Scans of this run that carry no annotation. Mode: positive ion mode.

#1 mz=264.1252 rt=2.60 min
m/z  RA
264.1238  100
262.1429  1
251.0833  3
244.1287  1
242.1107  10
221.1000  4
220.1026  5
210.8824  3
201.0400  3
189.0770  10
189.0454  5
176.0702  6
161.0608  5
133.1072  2
123.0733  3
104.0277  3

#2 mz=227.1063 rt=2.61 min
m/z  RA
227.1041  100
225.0616  4
217.8845  1
214.0732  1
209.9503  2
209.0244  2
207.0533  7
206.0919  6
205.9516  1
205.9036  1
205.0916  31
202.9767  2
196.0861  1
190.0510  2
189.0418  6
185.9664  2
183.0787  28
174.9888  2
169.1245  2
165.0551  1
163.0317  5
162.9146  1
161.0645  20
140.1012  2
116.9861  2

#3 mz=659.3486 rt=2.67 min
m/z  RA
659.3463  100
657.3355  35
649.2746  12
633.1797  13
601.0944  21
590.7141  8
580.8320  27
578.0215  28
565.2224  12
554.4893  13
539.1832  15
524.3180  8
523.0228  9
522.5532  25
509.6064  17
486.9244  14
472.2111  12
470.3052  15
459.1324  24
445.1867  10
410.9651  13
402.3281  24
394.9615  18
343.1056  16
326.3311  17
295.1434  17
217.1369  24
180.0807  17

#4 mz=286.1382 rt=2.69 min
m/z  RA
286.1383  100
284.1735  4
273.0730  4
269.1500  3
268.1488  4
264.1299  9
263.0845  2
262.1053  11
259.1932  5
257.1325  6
251.0778  3
248.9415  3
242.1129  4
237.0605  3
208.0571  4
167.0676  5
158.8979  2
158.0064  3
156.0110  19
139.8881  1
135.0496  6
108.0459  10
101.0632  6
92.0508  5

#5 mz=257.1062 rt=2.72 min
m/z  RA
255.2328  21
253.9173  20
249.0414  28
240.9986  25
240.1713  12
239.1545  100
239.0866  13
238.9441  25
237.9469  25
233.0736  11
217.0994  3
204.8576  7
176.1122  21
164.8788  9
160.0412  34
157.0870  21
157.0659  16
85.0659  24

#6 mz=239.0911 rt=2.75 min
m/z  RA
239.0889  100
229.2642  1
229.0559  2
228.2719  2
228.1744  4
228.0190  5
223.1129  3
220.2156  3
220.0571  8
195.1281  5
195.1103  4
177.1101  4
175.0663  4
151.0927  3
134.0975  6

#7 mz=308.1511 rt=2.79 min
m/z  RA
308.1500  100
306.1752  5
304.9441  11
293.1941  8
291.2134  10
290.1073  8
286.1321  8
283.1232  18
277.0982  9
269.1479  7
268.0946  5
264.1335  12
251.0722  9
250.1068  10
247.0484  9
246.0882  6
243.7622  11
233.1024  9
233.0738  9
227.0894  5
224.9938  6
205.0397  5
200.0286  5
189.0397  7
177.0053  5
171.1142  11
167.0623  9
116.1070  6

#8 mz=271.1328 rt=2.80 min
m/z  RA
271.1312  100
252.0929  1
251.0796  4
250.1219  1
249.1161  17
240.1140  1
234.0747  1
233.0702  4
227.1037  7
218.1010  2
207.0542  3
205.0892  1
196.0869  2
189.0440  2
183.0775  2
177.1077  1
174.0709  1
161.0663  3

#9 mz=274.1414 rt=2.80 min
m/z  RA
274.1389  100
272.1279  15
264.1323  18
263.1154  7
257.2498  6
254.9591  7
251.1093  16
233.0698  7
228.9946  5
220.0783  6
219.1044  11
211.2247  8
198.9273  6
196.0903  9
195.0582  10
193.9448  8
175.0503  7
171.0706  6
167.0479  6
158.9938  6
157.1466  9
156.1479  5
150.0936  6
140.9581  8
133.0892  19
123.1170  8
103.0253  7
89.0629  17

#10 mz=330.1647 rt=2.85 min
m/z  RA
330.1634  100
322.1784  9
312.9304  3
311.0965  4
308.1507  9
307.1293  4
305.1777  3
297.7476  4
294.8958  3
293.0966  3
286.1348  5
269.9158  4
241.8883  3
237.0664  3
233.1039  4
228.1162  4
220.1160  3
219.0517  3
211.0957  3
207.0341  3
194.1063  4
189.0394  3
167.0961  3
167.0625  4
159.0921  3
158.9979  4
133.0849  5
89.0598  5

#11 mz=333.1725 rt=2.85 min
m/z  RA
333.1701  100
331.2155  7
331.1632  9
328.8416  2
323.6631  3
322.0756  3
317.0988  4
315.8941  5
313.9401  4
307.0968  3
301.9003  4
290.1003  5
287.0796  5
283.0892  3
269.8749  3
256.1333  5
252.8637  3
249.1059  2
190.0911  4
176.0657  4
173.0485  5
167.0703  1
162.0180  4
161.1369  4
145.0508  4

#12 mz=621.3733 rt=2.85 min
m/z  RA
621.3711  100
619.3317  6
618.8376  5
613.8341  6
604.1719  6
592.9608  5
577.3321  6
569.6248  7
549.3629  6
540.0139  7
533.3267  14
494.0117  5
462.2934  6
457.1351  5
371.8475  6
332.8737  6
331.1641  7
262.9311  6
239.1471  10
219.0994  5
195.1247  6
190.1089  6
189.1157  13
178.1197  6
177.1112  39
145.0810  5
133.0894  8
110.0737  7

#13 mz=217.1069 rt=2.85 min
m/z  RA
217.1051  100
200.9287  4
167.0289  7
166.0596  5
159.0607  4
158.0922  4
157.0873  10

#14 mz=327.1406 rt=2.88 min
m/z  RA
322.1178  6
321.1219  8
307.0919  6
306.1428  6
305.1439  6
305.1233  6
304.1366  100
304.0851  6
295.0943  5
287.1453  5
277.0996  24
258.0865  7
257.0889  5
255.0730  7
251.0855  26
249.1239  9
238.7374  6
233.0686  28
227.9653  8
227.0294  5
210.8825  5
208.9887  5
207.0520  7
189.0455  6
181.0504  12
177.0086  6
155.0706  6
145.0157  6

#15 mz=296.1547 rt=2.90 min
m/z  RA
296.1531  100
294.1738  6
294.1463  6
286.1463  4
278.1105  5
271.1302  5
265.0399  4
263.1023  6
250.1176  5
249.1136  4
246.0150  4
245.1492  5
235.0458  5
222.0960  7
203.0646  6
202.1738  5
202.1056  6
198.1047  8
197.0958  4
193.0616  8
191.0251  5
188.0985  4
178.1115  5
176.0888  5
175.0571  5
151.0385  7
131.0488  4
123.1153  5

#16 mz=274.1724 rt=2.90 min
m/z  RA
268.9738  20
257.2518  44
238.9727  27
237.0779  27
235.0921  7
234.9928  20
234.9421  21
217.8239  5
215.0451  16
214.0349  24
211.9548  27
210.0153  13
205.1832  19
199.0007  21
177.1120  49
173.1423  33
170.0089  22
133.0850  100
89.0645  25

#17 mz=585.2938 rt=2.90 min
m/z  RA
585.2912  100
583.6343  6
583.2952  61
583.0855  5
561.1122  6
547.4415  6
526.2841  5
525.2881  11
469.0528  6
437.9425  9
436.2267  7
424.4124  6
406.8218  5
400.0637  7
397.2776  7
394.8473  8
393.2352  7
374.6883  7
374.1158  9
366.1571  8
336.1143  18
334.8537  5
288.1409  7
276.1177  5
271.0945  6
248.1620  6
200.1141  6
157.0921  14

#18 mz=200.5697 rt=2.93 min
m/z  RA
195.9903  19
188.0259  100
187.9670  39
183.1389  21
183.0185  42
178.9530  44
170.0144  40
158.1210  25
147.0064  56
101.0560  33

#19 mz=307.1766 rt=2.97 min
m/z  RA
305.1977  12
305.1561  64
287.1444  14
285.1614  15
284.1778  12
283.1744  48
279.1175  7
273.1577  16
269.0750  11
263.8622  7
263.1017  11
239.1351  17
238.0767  10
237.0168  12
232.1406  15
222.8991  4
221.1419  20
188.1109  15
179.1289  20
177.1132  20
169.1054  11
166.0863  15
144.0711  20
135.0903  8
133.0874  47
117.0918  16
101.0582  13
89.0616  100

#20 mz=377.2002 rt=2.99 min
m/z  RA
377.1970  100
375.6863  8
374.6894  5
373.3767  7
367.2021  4
366.7148  5
362.2557  5
360.8960  7
350.2014  4
332.0656  5
329.0993  5
327.0833  5
319.1490  5
309.8828  5
306.3419  6
305.0928  6
280.0891  6
276.1548  6
258.1382  4
234.1066  7
219.1445  5
219.0527  5
211.0909  4
194.1004  6
189.0464  5
188.0727  4
167.0687  4
89.0606  6

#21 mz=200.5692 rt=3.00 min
m/z  RA
188.0392  56
183.0166  58
114.0571  100
104.9992  62
95.0846  65

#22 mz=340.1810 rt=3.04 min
m/z  RA
340.1793  100
338.6729  4
338.1748  7
337.6668  2
330.1893  2
329.6926  1
316.1544  1
307.1468  1
297.0971  1
295.2017  1
284.1777  2
279.9519  1
268.1858  1
261.1317  2
255.0653  1
240.1415  1
232.1244  2
229.1064  1
221.0969  1
205.0579  1
185.1296  1
179.1301  1
178.1112  2
177.1084  2
135.0774  2
133.0859  3
89.0594  3

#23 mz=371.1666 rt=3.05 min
m/z  RA
369.2959  14
369.2167  8
369.1491  11
368.8841  11
359.8859  10
348.6591  43
348.1613  100
337.1632  32
305.0487  13
281.1408  13
269.0595  11
259.9827  11
259.0822  23
254.9964  17
252.0960  10
251.0814  18
240.0946  12
233.0692  19
215.1833  8
214.1037  11
209.1683  11
207.0503  19
189.0424  23
186.1229  15
182.0663  14
165.0139  14
138.0891  10
133.0446  10

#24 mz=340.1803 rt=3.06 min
m/z  RA
340.1776  100
338.2124  7
329.1465  11
327.1532  10
321.0742  8
320.8844  7
297.1184  12
295.0473  12
293.1040  7
278.9269  12
278.8934  7
268.1130  21
220.0853  10
217.9788  8
216.9832  8
214.1376  7
206.1234  8
195.0623  6
194.9899  10
189.0341  9
171.0809  9
165.0910  7
163.1057  8
115.0404  8
114.0653  10
104.0474  10
103.0733  9
93.0299  11

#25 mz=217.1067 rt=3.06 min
m/z  RA
217.1044  100
201.0442  5
198.9554  4
181.1588  5
158.0892  4
157.0855  9
131.0033  3
105.0289  4

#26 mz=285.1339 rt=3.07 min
m/z  RA
285.1299  100
268.1441  9
227.1973  12
226.1013  11
205.0078  10
203.1236  8
175.0411  13
164.1534  12
89.0596  7

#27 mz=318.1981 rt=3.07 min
m/z  RA
309.1143  47
300.9152  24
300.1493  15
299.9808  17
296.0905  34
290.0797  15
277.0565  15
257.0209  20
234.0982  55
228.1212  28
227.0384  25
224.8954  17
218.0717  22
204.0443  21
198.1132  22
195.0117  19
193.0524  22
188.0915  17
177.1128  23
177.0070  41
173.0589  20
145.0492  16
144.0642  100
133.0856  21
116.9849  21
99.0409  16
98.0605  20
89.0605  51

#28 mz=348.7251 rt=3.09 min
m/z  RA
340.7131  9
340.2110  21
327.2060  6
284.1760  6
283.1755  25
270.9626  5
265.1631  10
243.1493  13
239.1488  7
232.1351  5
221.1394  20
210.1153  6
202.1052  5
195.1249  9
188.1055  7
186.1207  5
177.1130  73
175.0959  15
166.0900  8
155.1031  8
151.0956  9
144.0769  11
134.0912  11
133.0857  98
107.0727  9
90.0631  5
89.0594  100
80.0555  6

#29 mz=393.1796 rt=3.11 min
m/z  RA
391.2114  8
391.1816  8
372.1779  20
371.1776  26
370.6725  27
370.1778  100
359.1786  11
354.9067  8
325.1636  8
322.8813  9
306.9719  8
303.1143  10
300.1105  12
297.2856  8
296.1129  12
277.0971  15
275.0842  18
267.1465  9
251.0814  16
233.0672  23
209.0683  8
208.1199  8
208.0107  12
207.0562  33
189.0488  9
163.1684  13
137.0139  8
109.1072  12

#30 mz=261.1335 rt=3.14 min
m/z  RA
261.1322  100
249.0929  3
244.0220  5
243.0755  1
240.1143  4
234.0647  3
227.0184  2
225.1526  3
225.0539  4
215.2646  1
214.0899  4
210.0778  3
209.0991  3
209.0495  6
207.0537  6
198.1439  3
188.0678  5
183.0776  8
176.0713  6
170.1147  5
158.1166  4
149.0156  5
112.9891  4

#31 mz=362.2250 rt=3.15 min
m/z  RA
327.2033  6
309.1940  2
283.1751  13
265.1597  3
239.1479  5
222.1425  2
221.1389  12
199.1279  8
186.1189  3
177.1131  70
175.0960  8
168.1059  4
164.1036  10
155.0987  18
151.0963  2
146.0938  2
135.0997  2
134.0906  7
133.0863  100
132.0765  2
131.0706  4
124.0806  5
117.0903  2
113.0580  2
107.0708  8
102.0688  4
90.0647  4
89.0603  77

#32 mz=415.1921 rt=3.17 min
m/z  RA
393.6862  5
393.1927  13
392.6863  34
392.1871  100
387.1217  3
384.2067  8
382.1990  7
381.7037  5
381.1941  15
370.6819  7
370.1793  5
367.2105  3
343.1961  4
341.1200  4
321.1290  3
277.1000  17
277.0649  4
252.0885  3
251.0874  7
233.0713  12
209.0627  6
207.0578  5
206.0557  3
205.0464  3
190.0515  3
189.0460  3
181.0362  3
174.0749  3

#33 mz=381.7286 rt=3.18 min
m/z  RA
373.7170  10
373.2068  38
359.6856  21
359.1845  18
330.8898  11
329.8752  14
323.0772  11
315.1015  11
300.8924  18
299.9341  13
273.1797  13
262.1216  15
249.1214  26
218.0904  17
210.1209  10
207.0596  17
201.0098  13
188.0244  13
177.1153  28
173.0778  15
166.0914  11
149.0619  10
133.0863  100
131.0708  17
117.0913  13

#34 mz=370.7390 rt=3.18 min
m/z  RA
362.2229  60
350.8954  36
340.9543  62
325.1815  46
313.8945  16
311.0828  51
295.0292  78
284.8487  57
283.1706  27
264.1218  40
258.1019  38
235.1846  56
233.8951  91
231.1671  40
212.0908  47
203.1087  64
197.1127  48
193.1189  38
192.0570  45
178.1183  44
177.1120  93
168.0766  53
159.0926  48
157.0833  40
155.0967  71
146.0438  64
133.0883  91
89.0591  100

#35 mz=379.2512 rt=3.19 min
m/z  RA
354.1577  23
349.1396  33
348.9540  49
347.1371  31
341.2114  36
337.1957  35
325.0510  20
319.8896  37
317.0965  21
298.0611  31
294.0882  40
291.1116  34
288.0978  7
283.1706  20
283.0923  25
275.8745  27
273.0745  33
272.0349  28
258.9357  33
252.1229  34
244.0839  22
237.0588  26
234.0761  24
219.1195  31
182.1548  24
181.0585  28
89.0588  100

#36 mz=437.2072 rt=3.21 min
m/z  RA
415.2043  10
414.7028  38
414.2006  100
406.2194  6
404.7220  2
404.2142  7
403.7122  18
403.2079  29
393.1871  4
392.1854  3
381.1938  2
370.6729  6
370.1680  4
365.1506  3
348.1579  3
322.1195  3
321.1228  4
277.0968  15
252.0854  3
251.0828  23
240.1089  3
233.0695  20
218.1008  3
207.0537  12
199.0949  3
196.0869  5
189.0406  4
174.0754  3

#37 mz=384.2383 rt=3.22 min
m/z  RA
355.2259  2
353.2124  3
327.2017  7
284.1816  2
283.1710  4
254.1379  6
243.1539  5
240.1622  3
221.1390  19
199.1240  4
195.1270  2
178.1151  8
177.1501  2
177.1129  51
175.0959  5
173.1109  3
164.1021  5
155.1018  3
151.0972  3
146.0973  6
134.0914  10
133.0862  100
131.0695  7
124.0806  7
107.0717  3
90.0662  3
89.0602  56
87.0447  4

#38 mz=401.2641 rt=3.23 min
m/z  RA
399.6779  41
395.7311  28
395.2354  36
394.7554  30
392.7501  68
384.7337  33
384.2369  76
381.2020  64
377.6956  41
371.2253  30
320.1835  35
303.1215  31
298.1640  37
287.1295  32
252.1655  28
251.0821  28
237.0626  34
233.0797  33
188.1047  43
177.1359  47
177.1155  48
175.0969  53
140.0411  28
134.0913  29
133.0885  100
127.1135  32
113.9614  32
89.0600  98

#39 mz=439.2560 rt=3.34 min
m/z  RA
428.3941  7
417.3441  8
353.3130  7
335.2699  6
327.2814  7
320.9236  8
311.9680  8
311.2740  6
305.2401  6
298.7599  10
284.2588  6
283.2490  18
261.2002  6
254.2123  7
252.2395  6
232.1871  13
221.1960  15
219.1769  7
210.1700  12
188.1586  17
177.1601  87
166.1362  18
144.1085  8
134.1261  11
133.1214  100
90.0862  11
89.0830  69
87.0657  14

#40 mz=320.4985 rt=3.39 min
m/z  RA
315.2390  47
311.0229  50
302.2310  48
293.2208  52
284.2172  61
282.9847  49
281.8127  68
275.2259  72
265.2365  44
263.2041  59
263.1746  66
251.1461  83
240.1818  63
233.1338  62
232.9949  56
228.1892  96
214.9841  54
210.1655  47
208.1234  65
207.1073  98
189.8110  58
189.1030  60
183.1687  44
182.1653  68
179.1274  47
133.1214  84
117.0925  100
115.0725  51

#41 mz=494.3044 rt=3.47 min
m/z  RA
441.2773  4
397.2444  5
386.8414  3
364.8490  3
353.2138  3
327.2019  6
310.1921  4
283.1716  6
265.1635  7
243.1530  12
239.1490  10
221.1376  17
220.1442  3
199.1272  8
178.1128  9
177.1133  67
175.0986  11
155.0999  7
146.0995  3
134.0906  6
133.0870  100
124.0888  3
113.0595  3
107.0684  5
89.0597  50
87.0434  3
87.0310  3
80.0543  4

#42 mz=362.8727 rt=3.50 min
m/z  RA
328.6699  6
321.1255  8
283.1745  16
277.0984  29
262.1236  14
251.0779  10
240.1116  12
239.1473  12
233.0703  22
227.1045  9
221.1374  11
207.0532  16
199.1252  7
196.0863  21
189.0407  35
186.1214  8
177.1145  40
155.1004  14
139.0551  11
137.0614  7
134.0923  7
133.0856  100
131.0650  12
124.0787  7
107.0678  6
90.0626  9
89.0609  59
80.0456  6

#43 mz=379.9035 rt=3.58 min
m/z  RA
327.2015  14
324.6945  4
311.1559  9
309.9557  4
284.1809  7
283.1728  19
264.8811  5
261.1287  5
239.1452  7
221.1386  21
210.1880  6
199.1285  11
178.1515  4
178.1148  7
177.1133  43
175.1022  6
168.1091  4
165.1029  6
164.1056  5
134.0895  11
133.1231  5
133.0863  100
124.0360  6
107.0912  4
107.0708  10
102.0688  8
89.0602  51
87.0492  4

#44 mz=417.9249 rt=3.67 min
m/z  RA
368.9652  3
357.0618  3
328.2146  5
327.1961  11
284.1721  4
283.1738  15
267.1624  4
265.1650  10
239.1475  6
222.1541  5
221.1393  33
199.1295  10
195.1208  11
178.1148  3
177.1418  5
177.1124  71
169.0832  3
164.1011  5
147.0937  3
146.0926  22
134.0909  5
133.1199  4
133.0866  100
131.0719  11
117.0909  11
102.0684  8
90.0642  4
89.0597  67

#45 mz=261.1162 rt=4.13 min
m/z  RA
244.9113  99
242.9429  71
237.0579  100
235.0474  69
207.1346  18
160.9750  78

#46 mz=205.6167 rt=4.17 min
m/z  RA
203.1133  29
201.0757  36
196.1044  38
194.1021  34
191.0324  20
185.1031  100
185.0454  26
179.0194  32
172.1100  31
170.9831  30
170.9636  27
164.1524  25
163.1249  13
155.0450  33
153.0941  34
149.0575  16
147.0477  18
144.0775  12
136.0445  42
130.0650  35
122.0696  38
107.0434  27
101.0408  35
96.0946  18

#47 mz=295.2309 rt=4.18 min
m/z  RA
295.2310  100
284.1467  30
278.2207  88
278.1396  29
277.2151  95
266.9560  20
259.2024  30
252.9238  35
252.1474  34
231.2038  14
224.8976  41
224.1252  27
221.1595  29
215.2063  21
207.0572  20
205.1130  30
202.1057  28
189.1122  81
187.0816  21
181.1217  37
179.1396  83
171.0949  26
153.0963  38
147.1169  36
125.0932  30
117.0646  27
109.0959  27
105.0694  33

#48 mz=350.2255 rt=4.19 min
m/z  RA
333.1243  61
332.8928  44
331.3089  47
330.8874  51
329.3711  49
311.1886  36
302.8954  45
295.9902  24
295.2262  46
295.1892  46
290.8909  32
282.8682  100
272.9003  53
270.9188  35
259.2078  48
248.0862  97
233.0649  54
213.1718  43
213.1446  72
197.1462  38
196.2048  74
196.1400  36
189.1115  78
173.1183  43

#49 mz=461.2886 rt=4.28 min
m/z  RA
459.5412  40
459.2614  46
459.0266  51
446.4612  44
434.8276  69
426.1997  63
390.9132  58
365.2153  46
357.8958  58
338.8824  58
332.0067  38
322.8855  61
318.1344  39
278.8851  37
277.2402  68
258.1807  78
250.1636  45
190.1031  41
177.1060  44
175.1434  53
161.1199  100
145.0603  45
134.0912  76
123.1184  52
117.0923  74
105.0697  37
89.0801  39
79.0567  53

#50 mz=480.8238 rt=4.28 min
m/z  RA
479.1653  10
469.2441  10
438.2458  13
425.9291  11
421.2376  13
403.2064  12
394.8417  10
360.9173  12
332.2194  10
275.9954  11
258.8770  10
240.1205  12
233.0756  11
232.1359  11
222.1553  16
189.0426  27
183.0682  11
177.1113  43
175.0938  10
164.1054  13
161.1165  10
155.0718  12
147.1031  28
145.0842  13
134.0900  27
133.0862  100
103.0754  51
89.0602  55

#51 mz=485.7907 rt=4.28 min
m/z  RA
483.3005  19
466.8725  14
447.2313  17
415.2491  12
379.1375  10
371.2362  13
299.6962  14
294.8961  12
283.1696  16
261.2089  12
239.1502  18
224.1307  10
221.1410  22
217.1290  13
199.1129  11
177.1112  61
164.1038  14
152.0615  14
145.0826  13
137.0671  14
133.0852  100
131.0715  14
117.0931  26
111.0730  15
103.0738  33
102.0719  13
89.0605  58
85.0674  12

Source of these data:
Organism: Homo sapiens
Mass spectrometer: maXis
This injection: extract: ethanol-water 1:1; material: facial skin swab; method: C18 reverse phase, ESI positive, maXis; clinical group: healthy
Title: Shiseido skin samples
Keywords: skin, beauty products
Accession: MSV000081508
